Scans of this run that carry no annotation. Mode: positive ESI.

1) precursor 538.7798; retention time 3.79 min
peak;peak_mz;relative abundance
1;129.101;999
2;226.118;410
3;240.133;360
4;213.087;288
5;136.074;258
6;201.127;232
7;199.107;204
8;104.051;202
9;110.071;192
10;227.101;181
11;215.136;169
12;243.136;160
13;198.121;158
14;120.079;153

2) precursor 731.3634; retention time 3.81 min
peak;peak_mz;relative abundance
1;129.100;999
2;242.148;736
3;342.126;331
4;131.116;283
5;187.102;277
6;559.281;275
7;136.075;273
8;252.133;257
9;344.132;245
10;173.052;232
11;110.069;217
12;215.141;209
13;185.091;205
14;201.083;202

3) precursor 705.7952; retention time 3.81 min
peak;peak_mz;relative abundance
1;129.101;999
2;226.117;366
3;244.127;340
4;207.112;265
5;569.254;249
6;120.079;244
7;213.087;222
8;240.133;220
9;215.137;171
10;209.090;157
11;199.106;150
12;102.055;136
13;104.051;133
14;570.259;125

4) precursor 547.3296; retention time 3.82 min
peak;peak_mz;relative abundance
1;129.101;999
2;133.085;861
3;201.122;513
4;120.080;471
5;213.084;370
6;136.076;350
7;159.088;345
8;197.126;325
9;456.207;318
10;186.087;313
11;226.116;311
12;209.093;298
13;141.066;293
14;177.111;280

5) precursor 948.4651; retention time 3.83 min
peak;peak_mz;relative abundance
1;316.113;999
2;387.149;591
3;227.065;408
4;245.076;298
5;288.117;197
6;317.116;167
7;301.150;137
8;486.217;115
9;388.149;110
10;129.102;75
11;258.106;69
12;187.070;69
13;286.099;68
14;133.059;66

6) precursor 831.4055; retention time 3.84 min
peak;peak_mz;relative abundance
1;242.147;999
2;316.114;981
3;227.066;390
4;201.088;320
5;129.101;318
6;225.122;318
7;387.153;293
8;360.139;286
9;133.061;280
10;245.074;277
11;131.116;263
12;831.406;250
13;187.069;247
14;288.119;245

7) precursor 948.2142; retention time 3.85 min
peak;peak_mz;relative abundance
1;316.112;999
2;387.149;662
3;227.065;400
4;245.076;288
5;288.118;241
6;301.147;168
7;388.152;137
8;317.115;125
9;486.218;115
10;217.081;83
11;129.103;80
12;143.116;75
13;187.070;75
14;169.096;71

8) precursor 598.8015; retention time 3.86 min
peak;peak_mz;relative abundance
1;187.071;999
2;110.070;712
3;258.107;499
4;301.186;409
5;159.076;374
6;287.135;335
7;370.170;320
8;209.099;306
9;213.086;298
10;120.079;270
11;129.102;247
12;308.173;242
13;141.065;241
14;204.133;231

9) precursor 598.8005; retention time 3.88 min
peak;peak_mz;relative abundance
1;110.069;999
2;129.102;962
3;120.080;759
4;189.087;637
5;187.070;413
6;274.119;389
7;159.091;349
8;171.112;343
9;209.098;340
10;286.143;340
11;159.074;337
12;284.159;324
13;242.111;312
14;195.113;295

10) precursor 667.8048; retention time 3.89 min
peak;peak_mz;relative abundance
1;622.030;999
2;464.225;757
3;252.134;540
4;155.080;491
5;367.172;349
6;310.148;347
7;514.214;336
8;127.085;295
9;110.069;282
10;307.175;269
11;129.102;246
12;465.232;222
13;438.213;218
14;383.172;207

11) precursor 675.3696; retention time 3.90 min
peak;peak_mz;relative abundance
1;129.102;999
2;185.091;939
3;110.071;615
4;226.116;516
5;227.099;471
6;213.085;456
7;413.236;411
8;226.152;396
9;612.345;394
10;152.054;374
11;199.106;371
12;127.085;344
13;258.147;326
14;244.091;324

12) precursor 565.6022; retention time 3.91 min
peak;peak_mz;relative abundance
1;129.101;999
2;213.086;337
3;240.131;293
4;409.206;244
5;226.117;239
6;244.129;167
7;344.127;165
8;262.139;162
9;120.080;148
10;185.091;146
11;415.163;134
12;147.113;127
13;537.306;123
14;215.138;122

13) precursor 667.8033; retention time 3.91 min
peak;peak_mz;relative abundance
1;464.224;999
2;622.026;959
3;127.085;760
4;155.080;753
5;252.133;599
6;310.150;500
7;307.175;472
8;514.209;408
9;383.173;385
10;201.104;341
11;229.100;302
12;465.223;298
13;623.028;281
14;156.077;272

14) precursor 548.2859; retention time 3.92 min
peak;peak_mz;relative abundance
1;129.102;999
2;315.201;706
3;226.155;493
4;120.080;450
5;187.106;332
6;218.148;319
7;213.084;295
8;177.101;280
9;329.145;190
10;215.101;185
11;141.101;172
12;200.138;150
13;187.070;145
14;183.113;138

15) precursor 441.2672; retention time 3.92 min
peak;peak_mz;relative abundance
1;187.104;999
2;120.080;821
3;244.163;722
4;129.101;549
5;110.070;406
6;127.084;368
7;226.156;339
8;147.111;283
9;215.137;238
10;183.112;235
11;201.122;222
12;215.098;205
13;284.192;199
14;172.106;195

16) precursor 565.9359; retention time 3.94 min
peak;peak_mz;relative abundance
1;129.102;999
2;213.086;282
3;240.133;274
4;201.121;232
5;215.140;224
6;211.076;219
7;120.079;212
8;130.084;190
9;136.074;190
10;300.068;186
11;147.112;183
12;262.141;179
13;344.125;176
14;226.117;172

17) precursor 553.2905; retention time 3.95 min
peak;peak_mz;relative abundance
1;129.102;999
2;315.200;908
3;226.153;508
4;120.080;505
5;218.148;375
6;187.106;368
7;329.143;331
8;200.138;329
9;177.102;308
10;215.102;291
11;201.122;238
12;187.068;204
13;227.102;191
14;214.118;188

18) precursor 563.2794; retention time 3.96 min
peak;peak_mz;relative abundance
1;159.076;999
2;187.070;608
3;110.070;607
4;370.171;545
5;209.102;456
6;129.101;446
7;287.133;442
8;216.097;364
9;209.137;332
10;186.085;329
11;441.210;325
12;308.170;310
13;237.133;233
14;181.107;205

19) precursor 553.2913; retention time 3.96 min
peak;peak_mz;relative abundance
1;129.102;999
2;315.200;831
3;226.153;656
4;120.079;559
5;215.100;447
6;187.106;410
7;329.143;313
8;177.099;261
9;155.079;253
10;201.123;246
11;218.148;226
12;227.101;188
13;187.073;187
14;171.075;168

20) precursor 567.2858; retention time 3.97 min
peak;peak_mz;relative abundance
1;136.075;999
2;211.076;682
3;129.100;676
4;159.074;628
5;120.079;498
6;215.137;483
7;197.126;480
8;110.071;436
9;251.102;397
10;245.061;365
11;187.107;351
12;300.066;345
13;211.141;344
14;141.066;326

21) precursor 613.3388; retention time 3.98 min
peak;peak_mz;relative abundance
1;613.339;999
2;129.100;329
3;201.121;314
4;110.071;274
5;187.107;273
6;120.080;240
7;171.112;219
8;243.140;216
9;136.075;179
10;185.089;174
11;195.110;168
12;240.131;158
13;136.057;155
14;318.142;148

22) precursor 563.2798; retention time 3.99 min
peak;peak_mz;relative abundance
1;159.075;999
2;187.070;929
3;110.070;784
4;129.102;558
5;216.097;524
6;209.101;502
7;370.170;408
8;209.138;397
9;308.170;361
10;441.207;339
11;237.132;280
12;181.106;267
13;215.138;267
14;226.153;245

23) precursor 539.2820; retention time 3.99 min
peak;peak_mz;relative abundance
1;129.101;999
2;315.203;867
3;187.105;743
4;120.079;560
5;110.071;531
6;226.154;531
7;218.146;421
8;213.086;416
9;390.209;370
10;217.080;364
11;136.075;355
12;185.092;312
13;183.148;306
14;177.102;289

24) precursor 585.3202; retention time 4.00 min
peak;peak_mz;relative abundance
1;129.101;999
2;120.080;551
3;159.090;384
4;203.065;367
5;197.124;357
6;226.152;357
7;110.069;350
8;237.131;350
9;136.075;341
10;130.108;326
11;185.054;319
12;171.075;317
13;272.172;312
14;185.163;291

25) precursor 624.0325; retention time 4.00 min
peak;peak_mz;relative abundance
1;622.029;999
2;540.004;124
3;477.988;60
4;558.016;49

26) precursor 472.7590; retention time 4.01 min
peak;peak_mz;relative abundance
1;428.252;999
2;129.100;670
3;201.119;642
4;169.131;635
5;175.114;632
6;120.077;595
7;411.228;449
8;143.113;442
9;242.143;384
10;101.069;382
11;187.103;382
12;272.169;345
13;231.106;342
14;371.197;315

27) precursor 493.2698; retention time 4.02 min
peak;peak_mz;relative abundance
1;129.099;999
2;226.149;846
3;187.103;657
4;201.117;639
5;472.265;390
6;325.214;388
7;120.077;315
8;152.053;297
9;226.113;276
10;215.099;274
11;473.272;260
12;169.093;241
13;211.139;241
14;183.105;235

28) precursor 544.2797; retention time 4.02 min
peak;peak_mz;relative abundance
1;129.098;999
2;315.197;539
3;218.145;348
4;187.103;339
5;226.149;324
6;120.078;264
7;177.098;249
8;213.081;244
9;136.071;206
10;270.102;190
11;201.117;187
12;229.106;179
13;110.068;171
14;169.092;167

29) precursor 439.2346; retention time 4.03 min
peak;peak_mz;relative abundance
1;120.076;999
2;203.059;781
3;110.068;684
4;201.119;598
5;185.053;480
6;227.097;422
7;185.084;404
8;254.153;375
9;212.104;372
10;136.075;357
11;211.137;351
12;140.078;346
13;143.078;341
14;155.079;333

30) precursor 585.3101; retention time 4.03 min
peak;peak_mz;relative abundance
1;129.098;999
2;120.078;527
3;136.072;430
4;217.078;410
5;197.125;344
6;110.067;338
7;169.088;329
8;156.075;315
9;226.150;308
10;127.084;283
11;229.109;281
12;155.080;274
13;212.097;272
14;181.054;261

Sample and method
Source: Homo sapiens
MS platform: maXis
Sample: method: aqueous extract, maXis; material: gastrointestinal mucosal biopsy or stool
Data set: Human dataset
